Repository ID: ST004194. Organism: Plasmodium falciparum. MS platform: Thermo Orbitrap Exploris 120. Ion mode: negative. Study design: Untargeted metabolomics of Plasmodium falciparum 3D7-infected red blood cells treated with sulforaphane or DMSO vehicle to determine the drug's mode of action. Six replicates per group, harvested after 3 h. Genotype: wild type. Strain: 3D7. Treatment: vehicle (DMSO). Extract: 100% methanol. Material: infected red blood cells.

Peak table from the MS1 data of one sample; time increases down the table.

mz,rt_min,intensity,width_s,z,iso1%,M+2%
314.880,17.85,8.4e4,9,-,-,-
236.903,17.85,7.9e4,11,-,-,-
342.135,17.85,7.4e4,14,-,-,-
296.044,17.85,6.8e4,12,-,-,-
179.065,17.85,6.5e4,9,-,-,-
199.090,17.87,7.3e5,15,2,21,-
479.181,17.87,3.6e5,11,1,20,-
171.139,17.87,3.3e5,13,-,-,-
193.080,17.87,1.7e5,7,-,-,-
414.876,17.87,1.6e5,12,-,-,-
531.335,17.87,1.4e5,8,2,52,-
224.166,17.87,1.4e5,10,-,-,-
254.913,17.87,1.2e5,12,-,-,-
543.143,17.87,1.2e5,11,-,-,-
328.155,17.87,1.1e5,8,-,-,-
258.921,17.87,1.0e5,12,-,-,-
837.509,17.87,9.6e4,5,-,-,-
563.312,17.87,9.2e4,8,-,-,-
518.850,17.87,8.2e4,7,-,-,-
225.150,17.87,7.9e4,16,-,-,-
470.009,17.87,7.6e4,13,-,-,-
465.165,17.88,7.6e5,9,-,-,-
277.145,17.88,2.8e5,9,1,15,-
244.985,17.88,1.8e5,7,-,-,-
529.127,17.88,1.5e5,11,-,-,-
333.207,17.88,1.1e5,7,-,-,-
557.158,17.88,7.2e4,7,-,-,-
338.887,17.88,6.9e4,12,-,-,-
336.898,17.90,4.5e5,9,1,26,15
78.959,17.90,1.6e5,16,-,-,-
335.902,17.90,1.1e5,8,-,-,-
209.155,17.90,9.3e4,17,-,-,-
366.035,17.90,7.9e4,10,-,-,-
270.102,17.90,7.3e4,5,-,-,-
356.898,17.90,6.6e4,11,-,-,-
627.284,17.91,3.4e5,11,1,26,-
391.297,17.91,2.5e5,14,-,-,-
276.932,17.91,2.3e5,10,-,-,-
185.155,17.91,1.5e5,9,-,-,-
294.135,17.91,1.4e5,9,-,-,-
257.176,17.91,1.1e5,9,-,-,-
330.050,17.91,9.9e4,12,-,-,-
646.395,17.91,9.2e4,11,-,-,-
663.425,17.91,9.0e4,13,-,-,-
230.986,17.91,8.8e4,10,-,-,-
416.865,17.91,8.7e4,7,-,-,-
200.088,17.91,8.4e4,6,-,-,-
103.040,17.91,8.1e4,114,-,-,-
787.530,17.91,7.7e4,8,-,-,-
666.340,17.91,6.8e4,9,-,-,-
760.394,17.91,6.3e4,7,-,-,-
76.970,17.93,8.0e5,12,-,-,-
495.323,17.93,4.6e5,19,1,37,-
95.980,17.93,4.3e5,11,-,-,-
288.157,17.93,3.2e5,15,-,-,-
533.253,17.93,3.1e5,10,1,31,-
96.977,17.93,3.0e5,13,-,-,-
580.284,17.93,3.0e5,11,1,36,-
531.255,17.93,2.9e5,11,-,-,-
535.290,17.93,1.8e5,17,-,-,-
276.197,17.93,1.8e5,30,-,-,-
853.451,17.93,1.6e5,13,-,-,-
225.168,17.93,1.4e5,8,-,-,-
293.205,17.93,1.4e5,9,-,-,-
198.954,17.93,1.3e5,18,-,-,-
306.076,17.93,1.3e5,22,-,-,-
222.158,17.93,1.2e5,22,-,-,-
655.321,17.93,1.1e5,15,-,-,-
225.124,17.93,1.0e5,11,-,-,-
662.417,17.93,9.2e4,9,-,-,-
206.155,17.94,1.4e5,13,-,-,-
82.279,17.94,1.3e5,8,-,-,-
355.187,17.94,9.1e4,13,-,-,-
126.905,17.94,8.8e4,15,-,-,-
777.521,17.94,8.1e4,5,-,-,-
294.982,17.94,7.7e4,5,-,-,-
492.871,17.94,6.8e4,9,-,-,-
207.139,17.96,2.1e5,16,-,-,-
536.294,17.96,1.0e5,9,-,-,-
444.199,17.96,1.0e5,11,-,-,-
651.291,17.96,8.4e4,5,-,-,-
516.331,17.97,4.8e5,15,-,-,-
361.260,17.97,2.2e5,28,-,-,-
788.545,17.97,1.2e5,10,-,-,-
389.177,17.97,9.8e4,14,-,-,-
532.258,17.97,7.7e4,12,-,-,-
462.246,17.99,4.7e5,11,-,-,-
597.301,17.99,2.3e5,8,-,-,-
283.228,17.99,1.2e5,6,-,-,-
274.181,17.99,1.1e5,12,-,-,-
473.311,17.99,1.0e5,19,-,-,-
199.145,17.99,9.7e4,21,-,-,-
129.092,17.99,7.5e4,16,-,-,-
253.086,17.99,6.9e4,8,-,-,-
227.193,18.00,1.5e5,10,-,-,-
159.085,18.00,1.4e5,25,-,-,-
696.511,18.00,1.2e5,12,-,-,-
877.460,18.00,8.0e4,6,-,-,-
142.051,18.00,7.8e4,13,-,-,-
699.477,18.00,7.2e4,6,-,-,-
